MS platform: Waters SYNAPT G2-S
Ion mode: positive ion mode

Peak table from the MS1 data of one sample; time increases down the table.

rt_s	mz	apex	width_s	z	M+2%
264	242.923	1.0e2	43	-	-
265	156.077	1.2e2	19	-	-
265	190.993	9.7e1	8	-	-
265	348.886	9.7e1	8	-	-
267	157.084	3.3e2	50	-	-
267	475.328	2.0e2	6	-	-
267	206.154	2.0e2	34	-	-
267	132.976	1.4e2	14	-	-
267	344.228	1.2e2	13	-	-
267	139.087	1.1e2	8	-	-
267	214.013	1.1e2	36	-	-
267	240.885	1.0e2	11	-	-
268	154.932	2.5e2	22	-	-
268	275.892	1.5e2	11	-	-
268	165.984	1.5e2	26	-	-
268	337.126	1.5e2	14	-	-
268	150.914	1.2e2	13	-	-
268	207.946	1.1e2	29	-	-
269	321.152	5.6e2	18	-	-
269	157.047	1.8e2	10	-	-
269	284.893	1.4e2	22	-	-
269	209.931	1.3e2	12	-	-
269	233.077	1.1e2	11	-	-
269	210.931	1.0e2	15	-	-
269	168.955	1.0e2	35	-	-
270	225.110	2.8e2	26	-	-
270	296.844	1.7e2	7	-	-
270	163.001	1.5e2	13	-	-
270	200.972	1.5e2	38	-	-
270	175.970	1.4e2	71	-	-
270	272.880	1.3e2	16	-	-
270	231.898	1.2e2	9	-	-
270	217.859	1.0e2	18	-	-
270	112.053	1.0e2	16	-	-
270	198.957	9.6e1	9	-	-
271	303.140	2.4e2	18	-	-
271	256.899	1.4e2	15	-	-
271	221.159	1.2e2	4	-	-
271	175.131	1.1e2	13	-	-
271	282.903	9.7e1	23	-	-
272	311.128	1.4e2	63	-	-
272	299.923	1.0e2	11	-	-
272	295.193	1.0e2	10	-	-
273	257.147	8.5e2	242	-	-
273	158.096	6.1e2	46	-	-
273	527.243	1.8e2	40	-	-
273	290.073	1.4e2	14	-	-
273	242.922	1.2e2	11	-	-
273	260.889	1.1e2	19	-	-
273	244.936	1.0e2	27	-	-
273	217.942	9.6e1	8	-	-
274	245.100	2.4e2	26	-	-
274	297.875	2.3e2	39	-	-
274	143.959	1.4e2	35	-	-
274	210.942	1.0e2	8	-	-
276	266.134	5.6e2	42	-	-
276	130.159	4.7e2	32	-	-
276	231.120	2.6e2	23	-	-
276	213.964	1.3e2	11	-	-
276	476.327	1.2e2	12	-	-
276	143.998	1.1e2	16	-	-
276	119.087	1.0e2	8	-	-
276	273.888	1.0e2	6	-	-
277	102.948	1.4e2	12	-	-
277	159.100	9.9e1	8	-	-
278	228.178	1.5e3	43	1	-
278	209.165	1.4e3	39	-	-
278	270.917	1.7e2	84	-	-
278	282.221	1.6e2	13	-	-
278	215.088	1.3e2	25	-	-
278	276.896	1.3e2	20	-	-
278	259.894	1.2e2	9	-	-
278	244.918	1.0e2	9	-	-
278	171.014	1.0e2	8	-	-
278	199.944	1.0e2	9	-	-
279	475.324	2.5e2	28	-	-
279	282.908	1.8e2	20	-	-
279	304.901	1.7e2	7	-	-
279	131.084	1.3e2	17	-	-
279	217.959	1.2e2	7	-	-
279	212.918	1.2e2	23	-	-
279	144.080	1.0e2	13	-	-
280	219.938	1.9e2	9	-	-
280	212.016	1.7e2	64	-	-
280	212.964	1.3e2	17	-	-
280	276.900	1.3e2	12	-	-
280	103.956	1.2e2	22	-	-
280	259.117	1.1e2	9	-	-
281	100.112	8.0e2	24	-	-
281	233.183	3.7e2	31	-	-
281	319.136	1.2e2	21	-	-
281	298.876	1.0e2	28	-	-
282	210.167	2.3e2	33	-	-
282	218.107	1.6e2	30	-	-
282	264.900	1.2e2	19	-	-
282	262.861	1.1e2	9	-	-
282	237.907	1.0e2	13	-	-
282	301.141	1.0e2	12	-	-
283	267.129	3.9e2	45	-	-
283	180.988	1.4e2	9	-	-
283	224.926	1.4e2	23	-	-
283	196.914	9.6e1	15	-	-
284	142.964	2.1e2	63	-	-
284	220.936	1.7e2	49	-	-
284	275.887	1.5e2	48	-	-
284	270.887	1.3e2	29	-	-
284	189.936	1.1e2	37	-	-
284	187.003	1.1e2	13	-	-
284	294.915	1.0e2	6	-	-
285	283.174	6.6e2	9	-	-
285	321.130	6.4e2	11	1	-
285	328.232	4.6e2	9	1	-
285	293.109	2.2e2	11	-	-
285	180.066	1.2e2	13	-	-
286	281.099	2.6e2	23	-	-
286	288.922	1.8e2	11	-	-
286	190.945	1.8e2	11	-	-
286	234.948	1.6e2	11	-	-
286	231.898	1.2e2	18	-	-
286	140.996	1.2e2	8	-	-
286	119.049	1.1e2	12	-	-
287	366.182	2.0e2	11	-	-
287	153.066	1.2e2	15	-	-
287	143.958	1.1e2	10	-	-
287	172.942	1.0e2	11	-	-
288	156.974	4.9e2	131	-	-
288	201.110	2.6e2	19	-	-
288	347.167	2.0e2	10	-	-
288	203.939	1.5e2	69	-	-
288	174.901	1.3e2	27	-	-
288	239.150	1.2e2	23	-	-
288	140.984	1.2e2	12	-	-
288	265.902	1.1e2	16	-	-
288	269.914	1.0e2	18	-	-
289	195.088	3.5e2	21	-	-
289	152.979	1.7e2	14	-	-
289	234.953	1.5e2	10	-	-
289	175.970	1.4e2	71	-	-
289	205.931	1.4e2	26	-	-
290	365.177	8.1e2	10	-	-
290	381.152	3.2e2	7	-	-
290	223.907	2.0e2	30	-	-
290	388.256	1.4e2	14	-	-
290	139.051	1.3e2	47	-	-
290	298.880	1.2e2	19	-	-
290	379.192	1.2e2	5	-	-
290	206.929	1.0e2	13	-	-
291	269.917	1.5e2	15	-	-
291	232.943	1.5e2	37	-	-
291	187.924	1.5e2	27	-	-
291	111.092	1.3e2	70	-	-
291	194.936	1.3e2	12	-	-
291	243.122	1.1e2	8	-	-
291	206.118	1.0e2	10	-	-
293	154.981	1.4e2	24	-	-
293	239.958	1.2e2	18	-	-
294	276.906	1.6e2	34	-	-
294	138.972	1.5e2	10	-	-
294	242.922	1.3e2	23	-	-
294	112.052	1.2e2	34	-	-
295	218.110	2.1e2	12	-	-
295	293.110	1.2e2	10	-	-
295	375.850	1.0e2	14	-	-
296	290.076	1.9e2	48	-	-
296	837.280	1.8e2	4	-	-
296	161.132	1.3e2	24	-	-
296	286.891	1.1e2	9	-	-
297	821.310	2.8e2	4	-	-
297	145.990	1.5e2	50	-	-
297	287.889	1.4e2	27	-	-
297	165.901	1.4e2	31	-	-
297	114.956	1.1e2	9	-	-
297	186.923	1.0e2	8	-	-
297	237.938	9.6e1	14	-	-
297	168.014	9.6e1	6	-	-
298	212.016	2.0e2	21	-	-
298	296.905	1.1e2	21	-	-
298	230.142	9.6e1	19	-	-
299	164.128	3.8e2	87	-	-
299	154.942	3.3e2	53	-	-
299	234.949	1.8e2	63	-	-
299	218.108	1.3e2	10	-	-
299	237.909	1.3e2	14	-	-
299	176.934	9.7e1	11	-	-
300	211.940	2.2e2	37	-	-
300	299.294	1.7e2	17	-	-
300	155.126	1.5e2	26	-	-
300	208.984	1.2e2	9	-	-
300	282.903	1.1e2	12	-	-
300	157.974	1.0e2	10	-	-
302	154.991	4.0e2	26	-	-
302	134.039	2.1e2	11	-	-
302	165.983	1.7e2	27	-	-
302	232.944	1.6e2	34	-	-
303	213.110	3.2e2	24	-	-
303	289.125	2.7e2	10	-	-
303	259.963	2.5e2	189	-	-
303	200.972	2.2e2	95	-	-
303	217.859	1.5e2	33	-	-
303	268.920	1.5e2	12	-	-
